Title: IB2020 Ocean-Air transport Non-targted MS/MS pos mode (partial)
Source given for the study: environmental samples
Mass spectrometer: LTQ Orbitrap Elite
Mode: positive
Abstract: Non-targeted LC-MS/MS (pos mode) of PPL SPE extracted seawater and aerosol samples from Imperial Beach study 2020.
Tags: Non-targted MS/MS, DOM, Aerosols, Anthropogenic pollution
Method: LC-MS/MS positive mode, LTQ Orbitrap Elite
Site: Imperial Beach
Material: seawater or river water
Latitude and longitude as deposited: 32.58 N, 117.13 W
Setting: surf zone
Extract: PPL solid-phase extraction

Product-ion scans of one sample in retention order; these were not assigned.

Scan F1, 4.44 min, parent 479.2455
strong (>30%): 479.250
weak (<5%): 447.172

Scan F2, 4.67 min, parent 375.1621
strong (>30%): 375.162
weak (<5%): 303.178

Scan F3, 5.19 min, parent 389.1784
strong (>30%): 389.177
weak (<5%): 389.239

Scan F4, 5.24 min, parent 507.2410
strong (>30%): 507.242
medium (5-30%): 490.331
weak (<5%): 490.186

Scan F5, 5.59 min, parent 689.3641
strong (>30%): 689.361 176.106 601.345
medium (5-30%): 602.349 177.111
weak (<5%): 234.111 206.117 133.085 216.102

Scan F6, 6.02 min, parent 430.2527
strong (>30%): 430.252
medium (5-30%): 392.278
weak (<5%): 393.282 290.132 252.159

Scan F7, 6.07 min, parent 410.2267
strong (>30%): 410.226
weak (<5%): 154.086 164.107 372.250 373.254 310.174 236.163

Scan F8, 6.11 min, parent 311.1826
strong (>30%): 311.182
weak (<5%): 269.079 148.075 251.111 279.119 219.101 283.132 251.147 233.115 237.108 265.122 283.168 237.131 252.137 191.106 175.124 209.117 251.127

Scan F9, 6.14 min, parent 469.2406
strong (>30%): 210.147 451.162 218.955 393.144 137.059 437.132 161.095 437.179 191.105 109.064 151.075 115.074 177.090 271.132 121.100 327.157 95.048 381.168

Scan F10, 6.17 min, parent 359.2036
strong (>30%): 359.203
medium (5-30%): 359.167

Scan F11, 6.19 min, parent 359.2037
strong (>30%): 359.203
medium (5-30%): 359.167

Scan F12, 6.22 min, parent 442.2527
strong (>30%): 410.226
medium (5-30%): 411.229 409.232
weak (<5%): 442.252

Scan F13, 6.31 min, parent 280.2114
strong (>30%): 252.101 260.025 248.090 248.128 220.095 264.019 236.024 220.131 262.178 212.024 278.033 262.143
medium (5-30%): 248.163 257.036 248.035 234.114 262.085 238.088

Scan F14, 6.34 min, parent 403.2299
strong (>30%): 403.231
medium (5-30%): 403.189
weak (<5%): 402.259 402.302

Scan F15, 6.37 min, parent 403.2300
strong (>30%): 403.230
weak (<5%): 386.160 341.194 368.198

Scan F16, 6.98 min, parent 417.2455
strong (>30%): 417.247
weak (<5%): 345.224

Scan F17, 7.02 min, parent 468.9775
strong (>30%): 468.976
medium (5-30%): 174.067 169.013 175.075
weak (<5%): 186.015 342.072 326.950 300.971 324.062 176.078

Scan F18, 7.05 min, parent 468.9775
strong (>30%): 468.976
medium (5-30%): 174.067 169.013
weak (<5%): 175.075 186.015 342.072 326.950 300.971 324.061 176.078

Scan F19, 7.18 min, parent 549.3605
strong (>30%): 549.362
medium (5-30%): 548.340

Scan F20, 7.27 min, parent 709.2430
strong (>30%): 709.238
medium (5-30%): 549.166
weak (<5%): 550.168 577.181 142.072 633.209 191.105 160.083 260.290 161.095 267.014 262.715 443.293 650.957 223.237 325.900 84.024 61.081

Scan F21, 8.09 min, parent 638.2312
strong (>30%): 184.073 104.106
medium (5-30%): 510.342 492.304 513.271
weak (<5%): 86.096 258.109 290.156 236.148 512.272 230.248 289.152 121.100

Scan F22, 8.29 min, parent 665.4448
strong (>30%): 665.444
weak (<5%): 538.331 184.074 603.405 104.107

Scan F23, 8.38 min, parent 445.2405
strong (>30%): 445.239
medium (5-30%): 445.310

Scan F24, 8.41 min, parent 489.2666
strong (>30%): 489.266
medium (5-30%): 489.333
weak (<5%): 488.328

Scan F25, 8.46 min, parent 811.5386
strong (>30%): 811.535
weak (<5%): 184.073 590.029 194.116 746.817 454.533 104.107 320.157 545.468 152.838 288.748 144.187 388.891 377.964

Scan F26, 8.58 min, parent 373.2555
strong (>30%): 373.254
weak (<5%): 355.262 341.172 355.225 313.108 355.195 313.179 121.101 323.162 135.116 327.194 341.211 299.163 295.169 327.231 313.215 281.155 313.143

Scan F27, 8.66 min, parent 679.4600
strong (>30%): 679.458

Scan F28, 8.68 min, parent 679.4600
strong (>30%): 679.458
weak (<5%): 679.602

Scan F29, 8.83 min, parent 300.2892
strong (>30%): 300.289
weak (<5%): 104.070

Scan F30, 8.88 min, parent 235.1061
strong (>30%): 235.106 151.039
medium (5-30%): 111.053
weak (<5%): 152.042

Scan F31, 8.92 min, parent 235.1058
strong (>30%): 235.106 151.038
medium (5-30%): 111.053
weak (<5%): 152.042

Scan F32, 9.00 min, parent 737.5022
strong (>30%): 737.500
weak (<5%): 737.614 737.662

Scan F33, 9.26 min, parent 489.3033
strong (>30%): 489.297
weak (<5%): 104.106 132.101 479.994

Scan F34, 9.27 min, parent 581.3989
strong (>30%): 581.400
medium (5-30%): 221.154 121.101 207.138 247.147 273.163 235.149 489.338 259.146 119.085 165.091 261.162 207.117 249.163 563.388 347.234 171.117 151.075

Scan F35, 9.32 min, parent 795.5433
strong (>30%): 795.540
weak (<5%): 795.723 795.671

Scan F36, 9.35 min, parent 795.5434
strong (>30%): 795.541

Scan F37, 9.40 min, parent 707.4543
strong (>30%): 707.452
weak (<5%): 677.237 693.232 635.226

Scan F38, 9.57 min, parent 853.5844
strong (>30%): 853.582
weak (<5%): 853.786

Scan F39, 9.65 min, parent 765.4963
strong (>30%): 765.493
weak (<5%): 104.107

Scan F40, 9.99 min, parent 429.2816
strong (>30%): 429.275
medium (5-30%): 429.317

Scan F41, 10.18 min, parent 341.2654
strong (>30%): 341.265
medium (5-30%): 340.392 341.394

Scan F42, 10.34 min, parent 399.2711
strong (>30%): 399.268
weak (<5%): 367.264

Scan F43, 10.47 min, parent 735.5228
strong (>30%): 735.519
weak (<5%): 498.371

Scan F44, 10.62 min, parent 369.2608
strong (>30%): 369.260
weak (<5%): 324.324

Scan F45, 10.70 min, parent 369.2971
strong (>30%): 369.296 368.424
medium (5-30%): 369.427 369.113
weak (<5%): 368.110

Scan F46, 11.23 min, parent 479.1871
strong (>30%): 474.180 274.121 451.163
medium (5-30%): 260.106 456.169 261.113 275.129 479.188 316.168 191.035 288.136 395.117 315.161 409.229 341.071 355.086 438.156 273.114

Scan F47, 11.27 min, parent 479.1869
strong (>30%): 474.180 274.122 451.164 260.106
medium (5-30%): 456.170 261.114 275.129 479.186 316.168 191.036 288.137 246.090 395.117 469.173 315.161 341.070 247.098 339.056

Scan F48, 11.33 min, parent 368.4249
strong (>30%): 368.424
medium (5-30%): 368.109
weak (<5%): 368.060 367.100

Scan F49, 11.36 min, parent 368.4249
strong (>30%): 368.424
medium (5-30%): 368.107

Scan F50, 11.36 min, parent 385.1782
strong (>30%): 385.179
medium (5-30%): 385.142 385.290
weak (<5%): 384.326 384.134 383.997 384.285

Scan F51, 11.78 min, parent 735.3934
strong (>30%): 735.389
medium (5-30%): 283.263
weak (<5%): 372.163 588.105 236.151 218.902 279.837 288.926 642.253 514.242 509.925 457.380 187.241 116.856 106.913 311.291 71.085 647.786

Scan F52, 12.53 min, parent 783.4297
strong (>30%): 555.219 783.427
medium (5-30%): 556.222 273.179 270.985
weak (<5%): 329.027

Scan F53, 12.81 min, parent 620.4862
strong (>30%): 620.485 362.265
medium (5-30%): 348.249 334.234
weak (<5%): 562.438 281.207 277.690 265.226 283.299 476.447

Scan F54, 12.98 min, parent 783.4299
strong (>30%): 555.218 783.425
medium (5-30%): 270.985 273.179 329.027
weak (<5%): 285.242 311.257 288.998 453.280

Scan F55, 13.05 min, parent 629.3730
strong (>30%): 629.370
weak (<5%): 319.224

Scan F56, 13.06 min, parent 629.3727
strong (>30%): 629.370
weak (<5%): 600.324

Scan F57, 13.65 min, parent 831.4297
strong (>30%): 555.218 831.426 603.218
medium (5-30%): 270.985 329.026 321.179 273.179 556.225
weak (<5%): 604.219 288.998 501.277

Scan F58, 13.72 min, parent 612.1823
strong (>30%): 357.066 355.068 239.094 91.057 299.060 356.069 301.058
medium (5-30%): 167.055 420.991 241.091 285.009 300.062 375.076 240.095 287.009 303.019 283.262 373.080
